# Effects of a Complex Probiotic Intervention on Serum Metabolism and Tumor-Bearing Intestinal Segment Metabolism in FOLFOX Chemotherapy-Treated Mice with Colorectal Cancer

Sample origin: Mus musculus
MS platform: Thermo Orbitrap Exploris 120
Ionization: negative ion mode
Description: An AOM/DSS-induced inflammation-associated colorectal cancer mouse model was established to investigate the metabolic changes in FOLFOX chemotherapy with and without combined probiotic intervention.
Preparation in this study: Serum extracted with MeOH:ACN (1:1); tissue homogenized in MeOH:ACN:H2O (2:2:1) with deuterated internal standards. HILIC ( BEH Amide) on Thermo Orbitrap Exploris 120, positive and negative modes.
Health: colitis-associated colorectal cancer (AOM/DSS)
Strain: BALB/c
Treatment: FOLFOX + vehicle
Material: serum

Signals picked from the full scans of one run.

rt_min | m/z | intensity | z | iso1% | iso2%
3.03 | 277.032 | 6.8e4 | - | - | -
3.03 | 922.699 | 6.4e4 | - | - | -
3.03 | 215.014 | 5.9e4 | - | - | -
3.03 | 171.027 | 5.2e4 | - | - | -
3.03 | 122.024 | 4.3e4 | - | - | -
3.04 | 506.887 | 1.8e6 | 1 | 12 | 40
3.04 | 310.933 | 1.7e6 | 1 | 7 | 24
3.04 | 686.809 | 1.6e6 | 1 | 19 | 52
3.04 | 505.962 | 1.5e6 | - | - | -
3.04 | 407.986 | 1.5e6 | - | - | -
3.04 | 187.001 | 1.3e6 | 1 | 7 | 9
3.04 | 410.001 | 1.1e6 | 1 | 18 | 22
3.04 | 588.832 | 1.1e6 | 1 | 15 | 42
3.04 | 784.785 | 1.0e6 | 1 | 25 | 55
3.04 | 744.850 | 1.0e6 | - | - | -
3.04 | 507.978 | 9.8e5 | 1 | 14 | 31
3.04 | 392.879 | 8.7e5 | 1 | 7 | 27
3.04 | 603.939 | 7.4e5 | - | - | -
3.04 | 246.020 | 6.9e5 | 1 | 9 | 11
3.04 | 114.980 | 6.2e5 | - | - | -
3.04 | 490.855 | 6.2e5 | 1 | 11 | 40
3.04 | 142.975 | 6.0e5 | - | - | -
3.04 | 604.863 | 5.8e5 | 1 | 16 | 46
3.04 | 882.762 | 5.7e5 | 1 | 20 | -
3.04 | 746.851 | 5.0e5 | - | - | -
3.04 | 434.947 | 4.8e5 | - | - | -
3.04 | 454.917 | 4.6e5 | - | - | -
3.04 | 310.009 | 4.5e5 | - | - | -
3.04 | 159.965 | 4.2e5 | - | - | -
3.04 | 552.896 | 4.0e5 | - | - | -
3.04 | 605.956 | 4.0e5 | - | - | -
3.04 | 532.923 | 3.8e5 | - | - | -
3.04 | 158.969 | 3.5e5 | - | - | -
3.04 | 336.970 | 3.4e5 | - | - | -
3.04 | 128.071 | 3.3e5 | - | - | -
3.04 | 842.827 | 3.3e5 | - | - | -
3.04 | 409.984 | 2.9e5 | - | - | -
3.04 | 436.905 | 2.6e5 | - | - | -
3.04 | 982.731 | 2.5e5 | - | - | -
3.04 | 980.739 | 2.5e5 | - | - | -
3.04 | 228.063 | 2.4e5 | - | - | -
3.04 | 353.208 | 2.3e5 | - | - | -
3.04 | 314.979 | 2.3e5 | - | - | -
3.04 | 510.932 | 2.3e5 | - | - | -
3.04 | 238.993 | 2.2e5 | - | - | -
3.04 | 356.940 | 2.1e5 | - | - | -
3.04 | 338.928 | 2.1e5 | - | - | -
3.04 | 630.900 | 2.1e5 | - | - | -
3.04 | 411.089 | 2.0e5 | - | - | -
3.04 | 463.952 | 2.0e5 | - | - | -
3.04 | 607.957 | 1.9e5 | - | - | -
3.04 | 648.849 | 1.8e5 | 1 | 29 | 109
3.04 | 212.956 | 1.8e5 | - | - | -
3.04 | 690.809 | 1.8e5 | - | - | -
3.04 | 452.900 | 1.8e5 | - | - | -
3.04 | 137.996 | 1.7e5 | - | - | -
3.04 | 441.973 | 1.7e5 | - | - | -
3.04 | 287.051 | 1.6e5 | - | - | -
3.04 | 534.882 | 1.6e5 | - | - | -
3.04 | 391.151 | 1.6e5 | - | - | -
3.04 | 382.954 | 1.4e5 | - | - | -
3.04 | 561.929 | 1.4e5 | - | - | -
3.04 | 839.828 | 1.4e5 | - | - | -
3.04 | 453.896 | 1.4e5 | - | - | -
3.04 | 296.900 | 1.3e5 | - | - | -
3.04 | 608.909 | 1.3e5 | - | - | -
3.04 | 209.066 | 1.2e5 | - | - | -
3.04 | 644.798 | 1.2e5 | - | - | -
3.04 | 436.944 | 1.1e5 | - | - | -
3.04 | 377.209 | 1.1e5 | - | - | -
3.04 | 381.240 | 1.1e5 | - | - | -
3.04 | 172.985 | 1.1e5 | - | - | -
3.04 | 396.979 | 1.1e5 | - | - | -
3.04 | 299.001 | 1.1e5 | - | - | -
3.04 | 756.759 | 1.0e5 | - | - | -
3.04 | 365.975 | 1.0e5 | - | - | -
3.04 | 854.738 | 1.0e5 | 1 | 65 | -
3.04 | 742.775 | 9.9e4 | - | - | -
3.04 | 379.225 | 9.9e4 | - | - | -
3.04 | 97.977 | 9.6e4 | - | - | -
3.04 | 842.751 | 9.6e4 | - | - | -
3.04 | 840.752 | 9.5e4 | - | - | -
3.04 | 805.751 | 9.2e4 | - | - | -
3.04 | 510.883 | 9.0e4 | - | - | -
3.04 | 160.992 | 8.6e4 | - | - | -
3.04 | 199.001 | 8.5e4 | - | - | -
3.04 | 210.962 | 8.5e4 | - | - | -
3.04 | 552.874 | 8.2e4 | - | - | -
3.04 | 1082.693 | 8.2e4 | - | - | -
3.04 | 494.955 | 8.1e4 | - | - | -
3.04 | 412.906 | 8.0e4 | - | - | -
3.04 | 592.830 | 7.6e4 | - | - | -
3.04 | 201.016 | 7.4e4 | - | - | -
3.04 | 228.027 | 6.6e4 | - | - | -
3.04 | 132.946 | 6.2e4 | - | - | -
3.04 | 768.812 | 5.9e4 | - | - | -
3.04 | 417.937 | 5.8e4 | - | - | -
3.04 | 478.235 | 5.4e4 | - | - | -
3.04 | 563.944 | 5.3e4 | - | - | -
3.04 | 256.058 | 4.4e4 | - | - | -
3.04 | 239.059 | 4.0e4 | - | - | -
3.04 | 509.862 | 3.8e4 | - | - | -
3.05 | 113.024 | 7.7e5 | - | - | -
3.05 | 267.074 | 6.7e5 | - | - | -
3.05 | 294.902 | 6.6e5 | - | - | -
3.05 | 242.043 | 4.4e5 | - | - | -
3.05 | 215.007 | 3.1e5 | - | - | -
3.05 | 714.894 | 2.5e5 | 2 | 81 | -
3.05 | 480.931 | 2.3e5 | - | - | -
3.05 | 238.092 | 2.2e5 | - | - | -
3.05 | 249.025 | 2.0e5 | - | - | -
3.05 | 196.058 | 1.9e5 | - | - | -
3.05 | 550.876 | 1.8e5 | - | - | -
3.05 | 301.062 | 1.5e5 | - | - | -
3.05 | 741.851 | 1.3e5 | - | - | -
3.05 | 539.950 | 1.3e5 | - | - | -
3.05 | 355.918 | 1.1e5 | - | - | -
3.05 | 173.056 | 1.1e5 | - | - | -
3.05 | 265.074 | 8.7e4 | - | - | -
3.05 | 726.744 | 7.6e4 | - | - | -
3.05 | 824.721 | 7.4e4 | - | - | -
3.05 | 903.724 | 7.3e4 | - | - | -
3.05 | 202.938 | 7.1e4 | - | - | -
3.05 | 670.835 | 6.1e4 | - | - | -
3.05 | 643.875 | 5.8e4 | - | - | -
3.05 | 144.066 | 5.5e4 | - | - | -
3.05 | 170.022 | 5.3e4 | - | - | -
3.05 | 505.134 | 5.1e4 | - | - | -
3.05 | 223.027 | 4.4e4 | - | - | -
3.06 | 294.118 | 8.0e5 | - | - | -
3.06 | 221.030 | 4.8e5 | - | - | -
3.06 | 119.017 | 4.1e5 | - | - | -
3.06 | 262.092 | 2.9e5 | - | - | -
3.06 | 217.011 | 2.3e5 | - | - | -
3.06 | 179.038 | 2.2e5 | - | - | -
3.06 | 99.008 | 1.4e5 | - | - | -
3.06 | 147.946 | 1.4e5 | - | - | -
3.06 | 352.212 | 1.3e5 | - | - | -
3.06 | 149.944 | 7.9e4 | - | - | -
3.06 | 145.098 | 6.1e4 | - | - | -
3.06 | 572.859 | 5.8e4 | - | - | -
3.06 | 447.921 | 5.2e4 | - | - | -
3.06 | 545.898 | 5.1e4 | - | - | -
3.06 | 111.031 | 4.7e4 | - | - | -
3.07 | 283.067 | 2.6e5 | - | - | -
3.07 | 299.098 | 1.1e5 | - | - | -
3.07 | 199.969 | 5.9e4 | - | - | -
3.09 | 119.035 | 1.4e6 | - | - | -
3.09 | 350.868 | 1.5e5 | - | - | -
3.09 | 380.256 | 1.1e5 | 1 | 24 | -
3.09 | 363.073 | 1.0e5 | - | - | -
3.09 | 277.073 | 1.0e5 | - | - | -
3.09 | 252.892 | 9.6e4 | - | - | -
3.09 | 546.822 | 8.4e4 | - | - | -
3.09 | 160.061 | 7.5e4 | - | - | -
3.09 | 154.037 | 6.9e4 | - | - | -
3.09 | 117.954 | 5.6e4 | - | - | -
3.09 | 115.003 | 5.1e4 | - | - | -
3.09 | 352.866 | 4.9e4 | - | - | -
3.09 | 112.988 | 4.4e4 | - | - | -
3.09 | 450.843 | 4.3e4 | - | - | -
3.10 | 116.035 | 6.4e5 | - | - | -
3.10 | 448.845 | 1.4e5 | - | - | -
3.10 | 230.114 | 1.2e5 | - | - | -
3.10 | 133.014 | 8.8e4 | - | - | -
3.10 | 139.051 | 7.9e4 | - | - | -
3.10 | 203.067 | 6.9e4 | - | - | -
3.10 | 125.900 | 6.1e4 | - | - | -
3.10 | 367.104 | 5.9e4 | - | - | -
3.10 | 628.768 | 5.4e4 | - | - | -
3.10 | 688.787 | 4.0e4 | - | - | -
3.10 | 162.982 | 3.8e4 | - | - | -
3.10 | 145.061 | 3.8e4 | - | - | -
3.11 | 231.098 | 2.4e5 | - | - | -
3.11 | 236.860 | 1.3e5 | - | - | -
3.11 | 123.902 | 1.2e5 | - | - | -
3.11 | 296.098 | 1.2e5 | - | - | -
3.11 | 334.837 | 9.7e4 | - | - | -
3.11 | 158.045 | 7.4e4 | - | - | -
3.11 | 432.814 | 7.4e4 | - | - | -
3.11 | 530.791 | 5.1e4 | - | - | -
3.11 | 642.090 | 4.9e4 | - | - | -
3.12 | 216.987 | 5.3e4 | - | - | -
3.12 | 591.808 | 4.9e4 | - | - | -
3.12 | 541.264 | 3.9e4 | - | - | -
3.12 | 493.831 | 3.6e4 | - | - | -
3.14 | 162.939 | 4.4e5 | - | - | -
3.14 | 543.280 | 8.2e4 | - | - | -
3.14 | 363.165 | 7.3e4 | - | - | -
3.14 | 103.003 | 5.2e4 | - | - | -
3.14 | 474.882 | 5.2e4 | - | - | -
3.14 | 432.871 | 4.0e4 | - | - | -
3.14 | 174.992 | 3.8e4 | - | - | -
3.14 | 316.061 | 3.7e4 | - | - | -
3.15 | 314.064 | 1.0e5 | - | - | -
3.15 | 325.088 | 8.8e4 | 1 | 15 | -
3.15 | 376.905 | 6.2e4 | - | - | -
3.15 | 278.928 | 4.4e4 | - | - | -
3.15 | 334.895 | 4.1e4 | - | - | -
3.16 | 411.108 | 2.0e5 | - | - | -
3.16 | 182.057 | 5.8e4 | - | - | -
3.16 | 185.118 | 4.8e4 | - | - | -
3.18 | 341.083 | 1.4e6 | 1 | 11 | 3
3.18 | 173.056 | 7.0e5 | 1 | 6 | -
3.18 | 88.040 | 3.3e5 | - | - | -
3.18 | 242.051 | 2.4e5 | 1 | 7 | -
3.18 | 131.046 | 2.2e5 | - | - | -
3.18 | 352.088 | 6.3e4 | - | - | -
3.18 | 155.046 | 5.5e4 | - | - | -
3.18 | 253.056 | 4.3e4 | - | - | -
3.19 | 244.118 | 1.6e5 | - | - | -
3.20 | 102.056 | 2.9e5 | - | - | -
3.20 | 225.076 | 2.8e5 | - | - | -
3.20 | 243.123 | 9.2e4 | - | - | -
3.20 | 213.113 | 7.3e4 | - | - | -
3.20 | 229.082 | 4.3e4 | - | - | -
3.21 | 245.139 | 4.3e4 | - | - | -
3.23 | 199.097 | 2.4e5 | - | - | -
3.23 | 241.108 | 5.8e4 | - | - | -
3.23 | 307.083 | 5.5e4 | - | - | -
3.24 | 201.113 | 1.4e5 | - | - | -
3.26 | 171.066 | 1.0e5 | - | - | -
3.29 | 389.999 | 9.4e5 | - | - | -
3.29 | 101.024 | 5.0e5 | - | - | -
3.29 | 179.055 | 3.3e5 | - | - | -
3.30 | 171.027 | 1.2e6 | - | - | -
3.30 | 485.001 | 9.2e5 | - | - | -
3.30 | 291.006 | 7.5e5 | - | - | -
3.30 | 402.998 | 6.7e5 | - | - | -
3.30 | 567.003 | 6.6e5 | - | - | -
3.31 | 1161.492 | 1.7e6 | 1 | 23 | -
3.31 | 658.999 | 1.6e6 | - | - | -
3.31 | 592.026 | 1.2e6 | 1 | 26 | -
3.31 | 792.981 | 9.6e5 | - | - | -
3.31 | 997.990 | 9.6e5 | - | - | -
3.31 | 1079.993 | 9.5e5 | - | - | -
3.31 | 1038.989 | 9.5e5 | - | - | -
3.31 | 701.019 | 9.4e5 | - | - | -
3.31 | 499.038 | 5.6e5 | - | - | -
3.31 | 731.010 | 5.2e5 | - | - | -
3.31 | 77.555 | 4.7e5 | - | - | -
3.31 | 337.235 | 4.2e5 | - | - | -
3.31 | 103.040 | 3.1e5 | - | - | -
3.32 | 97.672 | 1.6e6 | - | - | -
3.32 | 455.012 | 1.6e6 | - | - | -
3.32 | 127.001 | 1.5e6 | - | - | -
3.32 | 82.111 | 1.4e6 | - | - | -
3.32 | 373.009 | 1.4e6 | - | - | -
3.32 | 833.983 | 1.1e6 | - | - | -
3.32 | 1177.013 | 1.1e6 | - | - | -
3.32 | 1168.693 | 7.3e5 | - | - | -
3.32 | 89.891 | 7.0e5 | - | - | -
3.32 | 511.025 | 6.8e5 | - | - | -
3.32 | 783.024 | 5.9e5 | - | - | -
3.32 | 565.046 | 5.4e5 | - | - | -
3.32 | 715.996 | 5.4e5 | - | - | -
3.32 | 103.558 | 5.3e5 | - | - | -
3.32 | 115.894 | 5.2e5 | - | - | -
3.32 | 867.015 | 5.1e5 | - | - | -
3.32 | 635.005 | 4.7e5 | - | - | -
3.32 | 86.667 | 3.8e5 | - | - | -
3.32 | 444.983 | 3.4e5 | - | - | -
3.32 | 127.668 | 3.2e5 | - | - | -
3.32 | 209.003 | 2.3e5 | - | - | -
3.33 | 70.449 | 1.8e6 | - | - | -
3.33 | 756.538 | 1.5e6 | 2 | 79 | -
3.33 | 1190.513 | 1.5e6 | - | - | -
3.33 | 537.015 | 1.5e6 | - | - | -
3.33 | 79.560 | 1.3e6 | - | - | -
3.33 | 100.334 | 1.2e6 | - | - | -
3.33 | 106.783 | 1.0e6 | - | - | -
3.33 | 109.445 | 8.5e5 | - | - | -
3.33 | 645.516 | 6.7e5 | - | - | -
3.33 | 88.671 | 6.5e5 | - | - | -
3.33 | 117.257 | 5.3e5 | - | - | -
3.33 | 94.447 | 5.2e5 | - | - | -
3.33 | 118.557 | 5.2e5 | - | - | -
3.33 | 99.003 | 4.9e5 | - | - | -
3.33 | 80.780 | 4.4e5 | - | - | -
3.33 | 70.560 | 4.2e5 | - | - | -
3.33 | 155.032 | 4.2e5 | - | - | -
3.33 | 335.032 | 4.0e5 | - | - | -
3.33 | 76.256 | 3.7e5 | - | - | -
3.33 | 137.759 | 3.3e5 | - | - | -
3.34 | 997.487 | 2.1e6 | - | - | -
3.34 | 956.486 | 2.0e6 | - | - | -
3.34 | 1120.491 | 1.9e6 | - | - | -
3.34 | 1079.490 | 1.8e6 | 1 | 28 | -
3.34 | 72.999 | 1.5e6 | - | - | -
3.34 | 673.025 | 1.4e6 | 1 | 39 | -
3.34 | 91.222 | 1.2e6 | - | - | -
3.34 | 619.017 | 1.2e6 | - | - | -
3.34 | 1120.994 | 1.1e6 | - | - | -
3.34 | 1050.470 | 1.1e6 | 2 | 70 | -
3.34 | 82.003 | 7.8e5 | - | - | -
3.34 | 1152.384 | 7.4e5 | - | - | -
3.34 | 649.007 | 7.4e5 | - | - | -
3.34 | 472.002 | 5.6e5 | - | - | -
3.34 | 1179.723 | 5.4e5 | - | - | -
3.34 | 85.335 | 5.3e5 | - | - | -
3.34 | 96.757 | 4.8e5 | - | - | -
3.34 | 1160.369 | 4.7e5 | - | - | -
3.34 | 772.992 | 4.6e5 | - | - | -
3.34 | 116.972 | 3.5e5 | - | - | -
3.36 | 874.483 | 1.9e6 | - | - | -
3.36 | 1131.970 | 1.8e6 | 1 | 31 | -
3.36 | 575.493 | 1.7e6 | - | - | -
3.36 | 1061.947 | 1.5e6 | - | - | -
3.36 | 927.465 | 1.4e6 | 2 | 104 | -
3.36 | 1009.467 | 1.4e6 | 2 | 102 | -
3.36 | 968.467 | 1.2e6 | - | - | -
3.36 | 1091.471 | 1.1e6 | 2 | 102 | -
3.36 | 1132.471 | 1.0e6 | - | - | -
3.36 | 401.040 | 4.3e5 | - | - | -
3.37 | 860.991 | 2.2e6 | - | - | -
3.37 | 669.476 | 2.1e6 | 2 | 41 | -
3.37 | 594.987 | 2.0e6 | - | - | -
3.37 | 635.988 | 1.7e6 | - | - | -
3.37 | 1032.927 | 1.5e6 | - | - | -
3.37 | 856.941 | 1.5e6 | - | - | -
3.37 | 938.943 | 1.4e6 | - | - | -
3.37 | 141.026 | 1.4e6 | - | - | -
3.37 | 845.463 | 1.3e6 | 2 | 95 | -
3.37 | 533.990 | 1.3e6 | - | - | -
3.37 | 770.973 | 1.3e6 | - | - | -
3.37 | 804.460 | 1.3e6 | 2 | 50 | -
3.37 | 1020.946 | 1.3e6 | 2 | 69 | -
3.37 | 1143.950 | 1.1e6 | - | - | -
3.37 | 676.990 | 1.0e6 | - | - | -
3.37 | 763.460 | 9.6e5 | 2 | 77 | -
3.37 | 942.993 | 9.1e5 | - | - | -
3.37 | 1102.948 | 8.9e5 | 2 | 89 | -
3.37 | 1144.453 | 6.2e5 | - | - | -
3.37 | 1048.960 | 5.5e5 | - | - | -
3.37 | 124.001 | 3.3e5 | - | - | -
3.37 | 463.011 | 2.4e5 | - | - | -
3.38 | 647.970 | 2.2e6 | - | - | -
3.38 | 897.942 | 1.8e6 | - | - | -
3.38 | 721.956 | 1.8e6 | - | - | -
3.38 | 729.972 | 1.7e6 | - | - | -
3.38 | 979.945 | 1.6e6 | - | - | -
3.38 | 688.971 | 1.5e6 | 2 | 46 | -
3.38 | 744.061 | 1.3e6 | - | - | -
3.38 | 1114.931 | 1.1e6 | - | - | -
3.38 | 815.940 | 1.1e6 | 2 | 63 | -
3.38 | 545.970 | 1.0e6 | 2 | 34 | -
3.38 | 782.955 | 9.5e5 | - | - | -
3.38 | 639.954 | 9.1e5 | - | - | -
3.38 | 966.955 | 8.7e5 | - | - | -
3.38 | 884.952 | 8.5e5 | - | - | -
3.38 | 991.925 | 8.4e5 | - | - | -
3.38 | 587.474 | 7.7e5 | - | - | -
3.38 | 722.458 | 7.6e5 | - | - | -
3.38 | 774.937 | 7.4e5 | - | - | -
3.38 | 553.985 | 7.1e5 | - | - | -
3.38 | 681.457 | 6.4e5 | 2 | 65 | -
3.38 | 700.952 | 6.0e5 | - | - | -
3.38 | 868.921 | 5.9e5 | - | - | -
3.38 | 898.445 | 5.5e5 | - | - | -
3.38 | 648.471 | 5.2e5 | - | - | -
3.38 | 730.474 | 5.0e5 | - | - | -
3.38 | 223.008 | 4.5e5 | - | - | -
3.38 | 835.936 | 3.9e5 | - | - | -
3.38 | 794.935 | 3.8e5 | - | - | -
3.39 | 252.045 | 2.0e6 | - | - | -
3.39 | 532.981 | 1.9e6 | - | - | -
3.39 | 606.968 | 1.2e6 | - | - | -
3.39 | 950.925 | 1.0e6 | 1 | 21 | -
3.39 | 604.017 | 1.0e6 | - | - | -
3.39 | 741.952 | 9.5e5 | - | - | -
3.39 | 598.953 | 8.9e5 | - | - | -
3.39 | 565.967 | 8.1e5 | - | - | -
3.39 | 802.950 | 7.1e5 | - | - | -
3.39 | 283.102 | 7.0e5 | - | - | -
3.39 | 733.937 | 6.8e5 | - | - | -
3.39 | 753.933 | 6.5e5 | - | - | -
3.39 | 659.950 | 4.6e5 | - | - | -
3.39 | 116.071 | 3.4e5 | - | - | -
3.40 | 704.081 | 1.1e6 | - | - | -
3.40 | 538.046 | 6.1e5 | - | - | -
3.40 | 374.041 | 6.0e5 | - | - | -
3.40 | 456.044 | 6.0e5 | - | - | -
3.40 | 119.016 | 5.6e5 | - | - | -
3.40 | 522.015 | 4.6e5 | - | - | -
3.40 | 179.055 | 4.4e5 | - | - | -
3.40 | 440.012 | 3.7e5 | - | - | -
3.40 | 745.500 | 3.3e5 | - | - | -
3.40 | 720.948 | 3.2e5 | - | - | -
3.41 | 646.039 | 2.1e6 | - | - | -
3.41 | 728.042 | 1.9e6 | - | - | -
3.41 | 622.078 | 1.9e6 | - | - | -
3.41 | 480.055 | 1.8e6 | - | - | -
3.41 | 398.052 | 1.6e6 | - | - | -
3.41 | 316.049 | 1.6e6 | - | - | -
3.41 | 234.046 | 1.5e6 | - | - | -
3.41 | 562.057 | 1.5e6 | - | - | -
3.41 | 564.037 | 1.4e6 | - | - | -
3.41 | 152.043 | 1.1e6 | - | - | -
3.41 | 810.045 | 9.1e5 | - | - | -
3.41 | 263.096 | 6.4e5 | - | - | -
